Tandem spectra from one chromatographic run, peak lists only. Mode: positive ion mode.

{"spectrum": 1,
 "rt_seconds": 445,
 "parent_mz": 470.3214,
 "masses": [183.079, 288.016, 289.022, 354.046, 372.063, 434.133, 435.146, 452.115, 453.135, 454.114],
 "heights": [2, 31, 6, 2, 5, 17, 7, 100, 25, 4]}

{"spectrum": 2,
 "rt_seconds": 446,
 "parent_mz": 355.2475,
 "masses": [219.020, 266.023, 267.076, 281.075, 283.080, 284.036, 285.015, 291.047, 293.040, 295.071, 309.073, 310.047, 311.065, 319.042, 325.049, 327.098, 337.017, 338.056],
 "heights": [4, 4, 8, 13, 55, 10, 6, 7, 4, 6, 100, 68, 11, 5, 4, 10, 80, 15]}

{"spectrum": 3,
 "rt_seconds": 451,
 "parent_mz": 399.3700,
 "masses": [217.016, 295.062, 321.074, 335.106, 337.070, 338.093, 339.072, 340.086, 345.087, 353.127, 355.103, 357.099, 358.072, 363.066, 364.055, 381.077, 382.100, 383.098],
 "heights": [19, 3, 3, 7, 14, 5, 31, 6, 6, 4, 14, 42, 10, 24, 5, 100, 20, 3]}

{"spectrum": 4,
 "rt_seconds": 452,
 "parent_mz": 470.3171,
 "masses": [165.165, 242.015, 243.026, 243.996, 244.993, 249.056, 288.017, 289.021, 371.102, 372.062, 411.164, 425.946, 434.129, 435.116, 451.185, 452.123, 453.165, 454.153],
 "heights": [4, 5, 4, 14, 4, 4, 34, 7, 4, 8, 6, 4, 17, 7, 37, 100, 31, 7]}

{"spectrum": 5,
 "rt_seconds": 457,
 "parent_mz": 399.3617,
 "masses": [217.028, 272.975, 275.043, 276.009, 295.033, 302.116, 335.151, 337.061, 339.071, 344.990, 353.079, 355.092, 357.085, 358.057, 363.084, 380.100, 381.090, 382.119],
 "heights": [16, 4, 16, 4, 7, 3, 5, 16, 32, 5, 6, 13, 45, 3, 22, 8, 100, 14]}

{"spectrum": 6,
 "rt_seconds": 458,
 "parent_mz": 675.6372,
 "masses": [528.287, 534.305, 585.316, 586.373, 603.332, 613.334, 614.317, 629.385, 630.407, 631.315, 632.300, 633.324, 639.329, 647.349, 648.342, 657.306, 658.331, 659.250],
 "heights": [5, 3, 18, 7, 9, 13, 6, 12, 6, 100, 29, 6, 10, 14, 4, 55, 20, 5]}

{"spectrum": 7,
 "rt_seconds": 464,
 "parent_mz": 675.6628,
 "masses": [528.365, 544.329, 585.338, 586.345, 603.343, 604.363, 613.281, 629.343, 630.408, 631.305, 632.312, 633.260, 639.343, 647.339, 648.384, 657.322, 658.331, 659.287],
 "heights": [10, 4, 19, 11, 10, 4, 14, 17, 6, 100, 30, 5, 8, 13, 6, 66, 31, 5]}

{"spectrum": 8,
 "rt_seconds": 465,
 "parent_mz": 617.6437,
 "masses": [181.079, 209.085, 210.131, 213.071, 294.059, 296.104, 322.144, 322.840, 323.143, 392.773, 393.235, 394.228, 406.081, 409.227, 420.299, 421.212, 422.188, 592.752],
 "heights": [8, 18, 3, 3, 11, 7, 95, 3, 21, 3, 26, 7, 3, 15, 5, 100, 16, 3]}

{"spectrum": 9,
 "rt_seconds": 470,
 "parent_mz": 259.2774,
 "masses": [188.991, 205.083, 230.048, 230.861, 231.055],
 "heights": [100, 39, 18, 24, 75]}

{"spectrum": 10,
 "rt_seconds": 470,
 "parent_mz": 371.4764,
 "masses": [137.032, 139.107, 165.050, 166.050, 179.079, 193.084, 203.031, 205.069, 207.197, 219.161, 233.093, 259.144, 297.128, 325.112, 329.171, 343.262, 353.146, 354.138],
 "heights": [4, 6, 52, 13, 4, 5, 10, 7, 4, 7, 18, 4, 3, 5, 5, 5, 100, 27]}

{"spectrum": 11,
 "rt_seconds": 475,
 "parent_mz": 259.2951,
 "masses": [148.896, 160.115, 165.012, 174.995, 186.958, 198.116, 215.115, 216.960, 217.959, 230.093, 230.916, 233.084, 238.115, 239.046, 241.022, 243.937],
 "heights": [32, 29, 100, 18, 42, 34, 25, 66, 65, 53, 66, 59, 85, 48, 49, 32]}

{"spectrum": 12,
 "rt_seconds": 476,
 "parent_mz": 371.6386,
 "masses": [163.150, 165.049, 166.110, 175.164, 189.140, 191.108, 193.010, 201.182, 205.058, 207.112, 233.041, 259.124, 313.121, 314.129, 343.136, 353.180, 354.149, 355.148],
 "heights": [7, 50, 5, 5, 7, 11, 8, 6, 9, 6, 7, 7, 20, 7, 7, 100, 22, 8]}

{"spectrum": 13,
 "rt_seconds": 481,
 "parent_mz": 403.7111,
 "masses": [165.114, 175.139, 199.044, 201.029, 237.006, 239.038, 263.095, 291.009, 293.059, 339.142, 340.200, 357.132, 358.099, 359.126, 375.096, 385.133, 386.135, 387.112],
 "heights": [8, 7, 22, 6, 17, 6, 9, 9, 6, 60, 9, 37, 9, 8, 29, 100, 27, 30]}

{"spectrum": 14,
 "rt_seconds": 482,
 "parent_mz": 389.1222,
 "masses": [137.054, 165.058, 175.131, 179.067, 199.005, 201.117, 205.042, 341.191, 343.250, 344.077, 345.134, 353.186, 354.213, 360.109, 361.223, 369.172, 371.164, 372.165],
 "heights": [9, 15, 8, 13, 7, 12, 8, 7, 12, 19, 7, 67, 6, 6, 42, 10, 100, 8]}

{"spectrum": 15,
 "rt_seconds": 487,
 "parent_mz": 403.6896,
 "masses": [165.130, 193.116, 198.977, 205.152, 237.014, 239.021, 263.005, 291.058, 293.068, 339.163, 340.193, 357.122, 358.140, 359.090, 375.110, 385.101, 386.088, 387.073],
 "heights": [11, 7, 16, 5, 12, 6, 7, 10, 6, 71, 12, 36, 12, 6, 24, 100, 19, 21]}

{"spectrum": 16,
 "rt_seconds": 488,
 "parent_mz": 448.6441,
 "masses": [175.175, 198.959, 230.100, 242.037, 243.019, 244.017, 256.122, 265.097, 308.078, 310.110, 322.057, 387.135, 388.162, 402.143, 403.104, 430.203, 431.220, 432.184],
 "heights": [3, 5, 5, 100, 11, 27, 4, 4, 4, 9, 3, 8, 4, 3, 4, 53, 15, 18]}

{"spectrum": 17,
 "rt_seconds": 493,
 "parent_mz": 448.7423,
 "masses": [199.035, 230.008, 242.036, 243.019, 244.030, 255.989, 308.078, 310.070, 388.107, 430.160, 431.141, 432.184],
 "heights": [3, 3, 100, 13, 31, 5, 2, 6, 2, 42, 13, 9]}

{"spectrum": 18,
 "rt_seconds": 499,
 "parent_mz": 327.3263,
 "masses": [139.080, 145.101, 147.087, 159.139, 179.100, 181.062, 193.088, 205.079, 207.089, 208.090, 233.068, 249.084, 251.086, 281.156, 295.073, 299.140, 300.086, 309.118],
 "heights": [20, 6, 15, 4, 6, 5, 4, 38, 100, 13, 24, 5, 5, 5, 5, 36, 6, 16]}

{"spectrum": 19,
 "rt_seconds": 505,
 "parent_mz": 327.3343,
 "masses": [139.042, 147.068, 165.106, 167.022, 179.124, 181.039, 205.110, 206.089, 207.073, 208.086, 233.078, 249.062, 251.074, 267.109, 295.037, 299.136, 300.126, 309.082],
 "heights": [16, 19, 5, 3, 4, 10, 32, 6, 100, 12, 18, 4, 3, 5, 7, 25, 6, 14]}

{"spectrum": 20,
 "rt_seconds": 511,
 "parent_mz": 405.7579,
 "masses": [139.141, 199.010, 200.043, 200.998, 211.062, 213.005, 219.177, 227.007, 237.025, 239.013, 267.047, 293.076, 345.034, 363.162, 377.138, 387.146, 388.138, 389.137],
 "heights": [8, 29, 4, 9, 4, 8, 4, 10, 3, 4, 13, 5, 3, 3, 6, 100, 25, 24]}

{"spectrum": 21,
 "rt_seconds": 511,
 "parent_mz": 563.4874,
 "masses": [158.961, 427.153, 428.137, 429.120, 499.026, 544.965],
 "heights": [3, 100, 27, 39, 3, 2]}

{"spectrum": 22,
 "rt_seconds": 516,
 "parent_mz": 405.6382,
 "masses": [139.118, 199.001, 200.974, 211.042, 213.029, 226.989, 238.980, 267.017, 293.042, 295.031, 347.092, 359.086, 360.162, 377.152, 386.108, 387.122, 388.118, 389.130],
 "heights": [4, 29, 18, 5, 5, 10, 5, 9, 5, 3, 8, 6, 4, 9, 4, 100, 24, 19]}

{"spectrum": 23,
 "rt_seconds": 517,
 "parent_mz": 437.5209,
 "masses": [211.022, 259.120, 267.053, 281.991, 303.077, 304.079, 327.168, 363.031, 369.241, 379.303, 387.022, 401.118, 403.141, 407.142, 408.093, 419.048, 420.071, 421.040],
 "heights": [4, 9, 5, 6, 100, 22, 7, 6, 4, 5, 4, 14, 4, 15, 6, 36, 7, 16]}

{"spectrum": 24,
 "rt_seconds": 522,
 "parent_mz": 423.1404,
 "masses": [198.968, 225.031, 291.102, 321.004, 337.089, 387.150, 388.108, 403.158, 404.234, 405.130, 406.136],
 "heights": [3, 3, 8, 2, 7, 14, 4, 6, 3, 100, 22]}

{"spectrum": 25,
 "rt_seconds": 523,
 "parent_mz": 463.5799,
 "masses": [220.956, 222.861, 265.159, 266.119, 427.129, 435.241, 443.039, 445.083],
 "heights": [13, 4, 100, 12, 3, 2, 2, 4]}

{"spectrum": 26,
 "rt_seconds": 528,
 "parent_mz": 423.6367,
 "masses": [213.029, 377.171, 379.209, 387.157, 388.205, 389.124, 404.129, 405.138, 406.114, 407.121],
 "heights": [3, 4, 2, 23, 7, 10, 2, 100, 22, 19]}

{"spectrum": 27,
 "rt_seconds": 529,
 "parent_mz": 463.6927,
 "masses": [207.061, 221.039, 236.987, 249.118, 265.118, 266.172, 383.110, 403.103, 427.135, 428.156, 429.172, 435.075, 445.115, 446.153, 447.116],
 "heights": [7, 3, 3, 3, 36, 6, 2, 2, 12, 5, 7, 4, 100, 29, 29]}

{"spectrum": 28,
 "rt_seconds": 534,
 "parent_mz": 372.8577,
 "masses": [137.060, 139.143, 163.113, 165.054, 166.045, 177.087, 179.078, 193.090, 203.144, 231.112, 233.088, 268.222, 287.106, 288.117, 343.245, 353.190, 354.191, 355.176],
 "heights": [8, 6, 5, 91, 10, 8, 5, 7, 12, 5, 13, 5, 31, 7, 9, 100, 17, 27]}

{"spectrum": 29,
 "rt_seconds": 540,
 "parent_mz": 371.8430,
 "masses": [163.077, 165.026, 177.178, 179.098, 191.115, 193.073, 201.137, 203.111, 219.130, 231.101, 233.085, 246.153, 325.149, 335.135, 343.140, 352.170, 353.184, 354.173],
 "heights": [18, 65, 4, 8, 7, 5, 5, 8, 10, 8, 15, 5, 12, 9, 13, 10, 100, 10]}

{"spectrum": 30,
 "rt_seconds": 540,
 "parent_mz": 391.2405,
 "masses": [165.070, 189.208, 198.938, 200.958, 239.023, 259.116, 287.133, 293.101, 331.130, 333.054, 343.239, 353.199, 354.164, 355.214, 371.205, 372.190, 373.165, 374.199],
 "heights": [7, 2, 3, 5, 2, 5, 6, 2, 5, 3, 7, 22, 8, 10, 100, 39, 100, 10]}

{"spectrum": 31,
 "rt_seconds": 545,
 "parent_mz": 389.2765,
 "masses": [165.044, 179.124, 201.128, 205.132, 231.134, 249.077, 259.068, 313.154, 325.151, 331.159, 332.091, 341.173, 343.190, 353.149, 354.126, 369.166, 371.171, 372.175],
 "heights": [13, 3, 3, 5, 4, 6, 3, 18, 3, 25, 5, 10, 6, 29, 10, 11, 100, 17]}

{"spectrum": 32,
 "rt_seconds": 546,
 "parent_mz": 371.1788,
 "masses": [163.040, 165.057, 177.151, 179.045, 189.159, 193.073, 201.129, 205.046, 219.114, 231.031, 245.087, 259.038, 313.083, 341.143, 351.147, 352.228, 353.159, 354.165],
 "heights": [9, 61, 7, 10, 7, 8, 10, 15, 9, 6, 6, 7, 13, 7, 34, 10, 100, 27]}

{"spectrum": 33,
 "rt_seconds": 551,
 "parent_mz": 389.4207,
 "masses": [173.148, 183.025, 185.021, 187.098, 199.052, 211.032, 217.157, 223.023, 225.025, 249.065, 251.060, 277.091, 329.124, 331.121, 353.170, 371.156, 372.147, 373.125],
 "heights": [5, 8, 49, 8, 9, 9, 6, 14, 16, 5, 22, 8, 7, 7, 17, 100, 16, 6]}

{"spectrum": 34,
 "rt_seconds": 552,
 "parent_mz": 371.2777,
 "masses": [163.070, 165.020, 165.962, 177.054, 179.041, 191.084, 193.046, 201.178, 203.037, 205.096, 219.220, 231.082, 259.087, 311.143, 343.088, 352.137, 353.193, 354.200],
 "heights": [11, 51, 4, 5, 6, 4, 8, 4, 5, 10, 7, 6, 8, 6, 6, 4, 100, 13]}

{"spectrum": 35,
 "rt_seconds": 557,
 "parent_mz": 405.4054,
 "masses": [139.136, 199.026, 200.043, 200.991, 211.048, 212.997, 219.176, 227.008, 237.023, 267.002, 293.008, 317.018, 345.095, 363.110, 377.172, 387.108, 388.133, 389.158],
 "heights": [5, 33, 3, 8, 4, 4, 4, 7, 5, 11, 5, 4, 3, 4, 10, 100, 28, 10]}

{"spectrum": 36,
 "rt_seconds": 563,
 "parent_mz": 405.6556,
 "masses": [139.107, 199.000, 200.042, 200.979, 211.026, 213.020, 227.037, 237.001, 239.079, 267.030, 293.069, 295.072, 359.129, 363.132, 377.134, 387.129, 388.116, 389.106],
 "heights": [7, 30, 4, 13, 4, 6, 9, 4, 4, 12, 7, 3, 4, 7, 8, 100, 25, 23]}

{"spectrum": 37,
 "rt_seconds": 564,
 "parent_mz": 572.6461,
 "masses": [207.181, 235.108, 241.090, 251.152, 253.128, 341.207, 343.195, 359.304, 361.157, 377.267, 379.265, 387.328, 395.323, 405.290, 423.255, 424.291, 554.318, 555.462],
 "heights": [6, 13, 8, 5, 12, 6, 14, 8, 7, 9, 7, 5, 7, 29, 100, 16, 9, 6]}

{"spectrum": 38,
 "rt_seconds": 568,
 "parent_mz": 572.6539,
 "masses": [235.114, 237.203, 251.193, 253.144, 301.127, 341.174, 343.198, 377.239, 379.277, 387.186, 395.253, 405.279, 406.290, 423.246, 424.216, 483.058, 554.297, 555.143],
 "heights": [14, 6, 6, 13, 8, 11, 23, 22, 9, 6, 10, 30, 7, 100, 18, 8, 16, 6]}

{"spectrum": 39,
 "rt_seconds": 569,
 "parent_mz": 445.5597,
 "masses": [220.969, 222.996, 359.077, 415.129, 416.120, 417.109, 426.177, 427.138, 428.144, 429.127],
 "heights": [5, 2, 3, 17, 3, 7, 3, 100, 24, 26]}

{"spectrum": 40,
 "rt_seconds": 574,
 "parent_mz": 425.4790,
 "masses": [321.094, 323.108, 389.197, 390.135, 391.115, 407.161, 408.119, 409.142],
 "heights": [5, 4, 7, 4, 5, 100, 26, 17]}

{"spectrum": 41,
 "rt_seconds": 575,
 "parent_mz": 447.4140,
 "masses": [220.959, 221.991, 222.946, 249.154, 250.133, 383.148, 411.218, 419.099, 429.120],
 "heights": [100, 8, 22, 74, 10, 2, 2, 5, 4]}

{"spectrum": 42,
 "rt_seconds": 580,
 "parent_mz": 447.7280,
 "masses": [220.965, 221.945, 222.928, 249.148, 250.180, 251.116, 403.127, 419.145, 430.194, 431.073],
 "heights": [100, 11, 28, 74, 6, 4, 4, 4, 3, 8]}

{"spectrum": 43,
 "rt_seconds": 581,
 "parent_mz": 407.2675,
 "masses": [139.135, 177.208, 199.005, 200.022, 201.000, 213.083, 227.029, 228.976, 265.049, 267.013, 321.070, 322.148, 333.158, 379.104, 387.135, 388.178, 389.117, 390.140],
 "heights": [6, 7, 44, 5, 16, 5, 8, 6, 5, 6, 47, 6, 3, 4, 70, 38, 100, 17]}

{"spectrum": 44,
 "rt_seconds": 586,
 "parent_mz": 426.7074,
 "masses": [220.950, 268.019, 389.157, 390.078, 407.158, 408.174, 409.105, 410.183],
 "heights": [7, 2, 5, 2, 100, 20, 28, 3]}

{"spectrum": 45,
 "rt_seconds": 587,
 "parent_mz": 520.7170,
 "masses": [184.035, 294.897, 381.918, 382.939, 429.183, 474.015, 475.110, 476.024, 478.024, 479.014, 480.055, 481.127, 491.969, 501.078, 502.292, 503.302, 504.036, 504.387],
 "heights": [28, 3, 12, 5, 4, 90, 23, 26, 7, 14, 4, 3, 5, 5, 100, 31, 6, 4]}

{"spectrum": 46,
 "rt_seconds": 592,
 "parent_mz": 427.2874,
 "masses": [163.164, 200.969, 220.981, 321.078, 340.996, 349.153, 350.083, 367.104, 368.103, 377.113, 379.168, 389.080, 390.109, 407.131, 408.134, 409.114],
 "heights": [3, 5, 8, 3, 2, 7, 2, 13, 3, 4, 2, 21, 8, 100, 29, 18]}

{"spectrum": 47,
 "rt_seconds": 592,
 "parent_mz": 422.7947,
 "masses": [139.130, 198.993, 239.000, 265.027, 267.011, 283.025, 347.124, 348.125, 365.128, 375.141, 377.141, 385.147, 387.127, 388.113, 403.104, 404.131, 405.134, 406.180],
 "heights": [56, 14, 8, 20, 10, 20, 25, 8, 27, 12, 9, 16, 50, 17, 71, 23, 100, 13]}

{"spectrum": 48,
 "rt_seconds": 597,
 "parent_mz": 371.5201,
 "masses": [137.052, 147.158, 163.073, 165.057, 166.033, 179.034, 189.140, 201.111, 205.111, 219.121, 233.045, 247.065, 299.184, 325.097, 343.184, 353.180, 354.197, 355.127],
 "heights": [5, 5, 5, 100, 10, 17, 6, 15, 6, 6, 8, 14, 6, 7, 6, 62, 16, 8]}

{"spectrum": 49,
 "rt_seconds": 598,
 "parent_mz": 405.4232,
 "masses": [198.991, 200.023, 201.077, 212.989, 227.022, 237.066, 264.996, 267.032, 293.016, 355.197, 363.107, 373.163, 374.150, 377.150, 386.133, 387.124, 388.117, 389.132],
 "heights": [34, 5, 12, 9, 9, 5, 6, 9, 6, 5, 14, 72, 10, 5, 7, 100, 24, 17]}

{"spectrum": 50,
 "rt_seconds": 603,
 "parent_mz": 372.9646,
 "masses": [137.077, 163.064, 165.066, 177.160, 178.137, 179.064, 191.139, 203.219, 205.040, 221.166, 231.064, 327.188, 328.224, 345.207, 346.206, 353.172, 355.191, 356.183],
 "heights": [10, 4, 26, 29, 4, 3, 8, 7, 4, 7, 5, 17, 4, 46, 8, 8, 100, 16]}

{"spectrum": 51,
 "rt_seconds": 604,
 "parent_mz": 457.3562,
 "masses": [414.050, 415.018, 429.084, 442.007, 443.029, 443.963],
 "heights": [11, 3, 2, 100, 23, 6]}

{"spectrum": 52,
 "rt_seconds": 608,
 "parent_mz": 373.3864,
 "masses": [121.141, 135.128, 137.082, 163.138, 165.063, 177.159, 178.144, 191.111, 203.195, 205.018, 221.149, 231.090, 327.221, 328.175, 345.204, 346.191, 355.183, 356.171],
 "heights": [4, 4, 7, 4, 29, 30, 4, 11, 8, 6, 7, 6, 15, 4, 44, 11, 100, 28]}

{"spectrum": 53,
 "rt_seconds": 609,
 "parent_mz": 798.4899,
 "masses": [343.041, 358.118, 369.058, 370.114, 409.169, 410.180, 425.107, 426.123, 427.109, 428.114, 492.713, 493.243, 522.130, 659.208, 660.215, 661.227, 780.354, 781.322],
 "heights": [24, 28, 71, 24, 17, 9, 20, 61, 100, 24, 17, 40, 9, 8, 64, 17, 14, 12]}

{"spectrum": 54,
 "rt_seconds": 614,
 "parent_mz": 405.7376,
 "masses": [139.165, 171.018, 198.991, 201.006, 212.998, 226.997, 239.036, 267.052, 279.062, 292.985, 319.024, 321.107, 359.114, 363.163, 377.110, 387.132, 388.116, 389.108],
 "heights": [4, 4, 34, 13, 6, 7, 4, 13, 3, 3, 4, 5, 3, 3, 8, 100, 22, 22]}

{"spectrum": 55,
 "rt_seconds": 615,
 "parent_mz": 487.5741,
 "masses": [413.129, 414.111, 415.093, 426.200, 427.126, 428.108, 429.114],
 "heights": [8, 2, 3, 6, 100, 23, 35]}

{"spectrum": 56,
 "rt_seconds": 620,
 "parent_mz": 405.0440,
 "masses": [149.079, 191.138, 198.986, 200.997, 211.072, 213.024, 217.167, 239.036, 281.016, 293.055, 347.123, 375.132, 376.204, 377.151, 385.122, 386.132, 387.116, 388.131],
 "heights": [11, 17, 94, 23, 22, 25, 15, 16, 16, 11, 16, 86, 36, 38, 97, 22, 100, 27]}

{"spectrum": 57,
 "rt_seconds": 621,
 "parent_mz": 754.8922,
 "masses": [216.090, 314.105, 341.201, 343.120, 360.333, 361.232, 405.246, 423.305, 576.267, 577.249, 594.350, 620.331, 638.386, 656.351, 657.355, 658.214, 736.381, 737.367],
 "heights": [90, 40, 27, 31, 21, 26, 19, 51, 56, 25, 24, 53, 57, 100, 43, 23, 29, 29]}

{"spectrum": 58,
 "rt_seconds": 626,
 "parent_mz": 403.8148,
 "masses": [199.000, 201.032, 211.053, 212.999, 217.063, 227.037, 239.031, 241.034, 267.022, 281.051, 293.072, 331.115, 375.133, 376.142, 377.156, 385.136, 386.131, 387.114],
 "heights": [100, 15, 13, 17, 10, 10, 15, 10, 10, 13, 9, 10, 66, 16, 17, 82, 22, 90]}

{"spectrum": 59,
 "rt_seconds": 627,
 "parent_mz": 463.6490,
 "masses": [201.043, 321.072, 375.180, 377.170, 385.114, 387.119, 403.153, 404.092, 405.098, 444.059, 445.131],
 "heights": [2, 2, 3, 3, 4, 3, 100, 22, 19, 2, 4]}

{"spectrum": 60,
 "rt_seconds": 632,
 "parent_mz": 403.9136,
 "masses": [149.153, 170.996, 191.177, 198.981, 201.020, 211.062, 213.007, 226.971, 238.942, 241.006, 281.003, 359.118, 375.147, 376.133, 377.174, 385.107, 386.159, 387.135],
 "heights": [9, 11, 9, 70, 14, 16, 17, 7, 13, 8, 12, 7, 66, 15, 15, 52, 7, 100]}

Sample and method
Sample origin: Fungi
Acquired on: amaZon X
Preparation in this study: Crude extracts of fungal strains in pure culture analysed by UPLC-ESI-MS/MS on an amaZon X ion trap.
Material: crude extract of pure fungal culture
Method: UPLC-ESI-MS/MS, amaZon X
Setting: root endosphere isolate
Dataset: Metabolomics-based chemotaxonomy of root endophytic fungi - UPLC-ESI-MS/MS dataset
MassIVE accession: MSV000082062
